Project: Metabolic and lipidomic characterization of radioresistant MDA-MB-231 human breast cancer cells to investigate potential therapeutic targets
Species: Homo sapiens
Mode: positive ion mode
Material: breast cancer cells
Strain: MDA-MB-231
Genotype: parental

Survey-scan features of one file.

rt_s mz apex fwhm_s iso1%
115 758.1 2.9e4 5 -
115 818.0 2.5e4 2 -
115 564.2 2.5e4 2 -
115 822.6 1.9e4 1 -
115 806.6 1.9e4 4 -
115 705.6 1.7e4 3 -
115 522.9 1.6e4 7 -
115 592.7 3.0e4 5 -
115 598.5 2.0e4 3 -
115 606.7 1.8e4 10 -
115 821.7 1.7e4 4 -
115 833.5 2.3e4 4 -
115 747.6 2.1e4 4 -
115 794.6 1.9e4 2 -
115 1041.4 1.9e4 2 -
115 769.6 1.9e4 2 -
115 611.7 1.8e4 2 -
115 986.3 1.8e4 3 -
115 1045.5 1.7e4 2 -
115 730.5 1.6e4 8 -
115 789.8 3.0e4 5 -
115 834.1 2.5e4 3 -
115 791.8 1.7e4 1 -
115 769.5 1.6e4 11 -
115 772.8 2.1e4 2 -
115 1055.5 1.7e4 3 -
115 608.1 1.8e4 1 -
115 833.2 2.2e4 2 -
115 774.4 1.8e4 3 -
115 731.3 1.8e4 2 -
115 1044.5 1.7e4 2 -
115 813.6 1.6e4 3 -
115 576.5 2.6e4 9 -
115 721.7 2.0e4 3 65
115 986.4 1.9e4 5 -
115 1040.2 1.8e4 4 -
116 579.9 1.9e4 4 -
116 792.5 1.9e4 6 -
116 1168.6 1.8e4 1 -
116 826.0 1.8e4 2 61
116 794.8 1.6e4 1 -
116 732.1 3.0e4 3 -
116 823.6 1.8e4 2 -
116 777.3 1.8e4 6 79
116 835.0 1.8e4 1 -
116 1034.7 1.7e4 1 -
116 595.2 3.0e4 2 -
116 843.0 1.7e4 8 -
116 836.0 1.6e4 8 -
116 578.1 2.6e4 4 -
116 610.0 2.5e4 4 -
116 944.0 1.9e4 8 -
116 678.2 1.8e4 3 -
116 763.2 1.7e4 1 -
116 677.1 1.7e4 1 -
116 782.5 3.5e4 2 -
116 798.7 2.5e4 5 -
116 806.9 1.7e4 2 -
116 797.1 2.1e4 8 -
116 768.8 2.0e4 1 -
116 1068.3 2.0e4 1 -
116 1037.1 1.9e4 6 65
116 794.5 1.8e4 4 -
116 920.5 1.8e4 1 -
116 614.8 1.7e4 4 -
116 841.2 1.6e4 3 -
116 746.6 3.4e4 3 -
116 894.9 2.1e4 4 -
116 1169.4 2.0e4 4 -
116 671.0 1.6e4 7 -
116 817.9 2.3e4 2 -
116 816.2 2.0e4 4 -
117 748.7 1.9e4 2 -
117 480.7 1.8e4 3 -
117 624.9 1.7e4 1 -
117 720.7 3.3e4 1 -
117 759.2 3.0e4 3 -
117 1168.5 2.0e4 6 -
117 833.7 1.8e4 1 -
117 1071.1 1.7e4 1 -
117 684.5 1.7e4 1 -
117 606.4 1.6e4 1 -
117 538.4 1.9e4 2 -
117 764.4 1.6e4 1 -
117 818.1 2.8e4 2 -
117 611.2 2.7e4 3 -
117 783.7 2.6e4 4 -
117 625.0 2.3e4 2 62
117 823.4 2.1e4 5 -
117 686.1 2.0e4 4 -
117 1039.1 1.8e4 9 57
117 1068.9 1.8e4 4 -
117 608.9 3.2e4 5 -
117 808.7 2.1e4 1 -
117 722.5 1.6e4 2 -
118 805.0 2.5e4 9 -
118 833.2 1.9e4 3 -
118 782.8 3.0e4 1 -
118 734.8 2.8e4 1 -
118 762.1 2.8e4 1 -
